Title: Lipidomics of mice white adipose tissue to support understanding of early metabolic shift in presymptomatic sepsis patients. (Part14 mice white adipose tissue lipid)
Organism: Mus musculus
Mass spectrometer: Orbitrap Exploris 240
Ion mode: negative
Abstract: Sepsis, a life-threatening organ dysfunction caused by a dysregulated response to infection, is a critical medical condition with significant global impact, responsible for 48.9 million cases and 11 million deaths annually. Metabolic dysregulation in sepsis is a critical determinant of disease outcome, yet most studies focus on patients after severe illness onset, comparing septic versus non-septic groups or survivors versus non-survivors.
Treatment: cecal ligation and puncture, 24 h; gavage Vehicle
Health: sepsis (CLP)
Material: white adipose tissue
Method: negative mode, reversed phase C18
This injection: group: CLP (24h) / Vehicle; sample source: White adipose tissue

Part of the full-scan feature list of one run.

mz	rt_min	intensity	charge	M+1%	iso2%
884.637	13.23	3.5e5	-	-	-
954.123	13.23	3.2e5	-	-	-
877.210	13.23	3.2e5	-	-	-
948.516	13.23	2.9e5	-	-	-
1197.187	13.23	2.4e5	-	-	-
874.512	13.24	7.6e5	1	67	-
896.155	13.24	7.0e5	-	-	-
714.544	13.24	4.4e5	-	-	-
880.529	13.25	7.9e5	1	46	-
942.499	13.25	6.4e5	1	70	-
626.528	13.25	5.0e5	-	-	-
1010.487	13.25	4.1e5	-	-	-
802.512	13.25	3.9e5	-	-	-
829.528	13.25	3.6e5	-	-	-
663.520	13.26	9.0e5	1	47	-
808.442	13.26	8.7e5	1	61	-
311.169	13.26	8.6e5	-	-	-
779.489	13.26	6.1e5	1	38	-
680.511	13.26	5.4e5	-	-	-
1222.185	13.26	3.8e5	-	-	-
297.153	13.26	3.7e5	-	-	-
798.414	13.27	9.4e5	1	46	36
491.359	13.27	9.1e5	1	31	-
248.960	13.27	6.2e5	-	-	-
662.573	13.27	5.3e5	-	-	-
951.162	13.27	3.8e5	-	-	-
897.153	13.27	3.4e5	-	-	-
226.966	13.27	1.8e5	-	-	-
326.188	13.27	1.7e5	-	-	-
1179.183	13.28	6.7e5	-	-	-
494.106	13.28	4.1e5	-	-	-
950.164	13.28	3.6e5	-	-	-
949.163	13.28	3.6e5	-	-	-
764.559	13.28	3.4e5	1	51	-
225.897	13.28	2.0e5	-	-	-
205.988	13.28	1.9e5	-	-	-
1159.162	13.28	1.7e5	-	-	-
496.103	13.28	1.3e5	-	-	-
514.893	13.28	1.3e5	-	-	-
788.385	13.29	9.2e5	1	44	62
775.515	13.29	6.2e5	1	49	-
1223.183	13.29	3.6e5	1	86	56
239.949	13.29	3.2e5	-	-	-
371.065	13.29	1.6e5	-	-	-
259.934	13.29	1.3e5	-	-	-
1161.218	13.30	1.0e6	-	-	-
911.647	13.30	2.6e5	1	47	-
807.615	13.30	1.6e5	-	-	-
1131.133	13.30	1.3e5	1	71	66
1059.223	13.30	1.3e5	-	-	-
794.570	13.31	3.6e5	1	45	-
778.575	13.31	3.5e5	1	45	-
256.955	13.31	2.0e5	-	-	-
512.166	13.31	1.9e5	-	-	-
953.619	13.31	1.8e5	-	-	-
1368.187	13.31	1.4e5	-	-	-
1003.170	13.33	8.1e5	1	65	50
875.685	13.33	7.9e5	1	50	16
1082.186	13.33	7.6e5	1	53	24
1001.171	13.33	7.2e5	1	101	-
1180.120	13.33	6.4e5	1	94	-
885.631	13.33	4.1e5	1	54	-
493.242	13.33	3.1e5	1	26	-
820.586	13.33	2.9e5	-	-	-
210.950	13.33	2.3e5	-	-	-
1179.124	13.33	2.2e5	-	-	-
1294.168	13.33	1.9e5	-	-	-
830.591	13.33	1.4e5	-	-	-
857.675	13.34	4.6e5	1	57	-
502.137	13.34	2.7e5	1	33	-
852.657	13.34	2.2e5	-	-	-
1211.156	13.34	1.9e5	1	81	-
626.253	13.34	1.6e5	1	32	43
271.921	13.34	1.3e5	-	-	-
219.845	13.35	4.1e5	-	-	-
849.670	13.35	2.7e5	1	49	-
215.868	13.35	2.2e5	-	-	-
616.224	13.35	2.0e5	-	-	-
221.842	13.36	2.7e5	-	-	-
261.892	13.36	2.2e5	-	-	-
804.371	13.36	1.8e5	-	-	-
207.837	13.37	2.5e5	-	-	-
229.921	13.37	2.3e5	-	-	-
299.002	13.37	2.1e5	-	-	-
504.135	13.37	1.9e5	-	-	-
688.588	13.38	4.3e5	1	48	-
737.557	13.38	3.1e5	1	51	-
1098.208	13.38	1.9e5	-	-	-
678.556	13.38	1.8e5	-	-	-
705.578	13.38	1.5e5	-	-	-
1289.171	13.39	3.6e5	1	98	-
729.552	13.39	2.7e5	-	-	-
599.529	13.39	2.3e5	1	40	-
626.548	13.39	2.3e5	-	-	-
1157.178	13.39	1.9e5	-	-	-
747.384	13.39	1.5e5	-	-	-
869.675	13.39	1.5e5	-	-	-
609.557	13.40	6.6e5	1	43	-
1121.207	13.40	3.0e5	-	-	-
1165.214	13.40	2.3e5	1	75	-
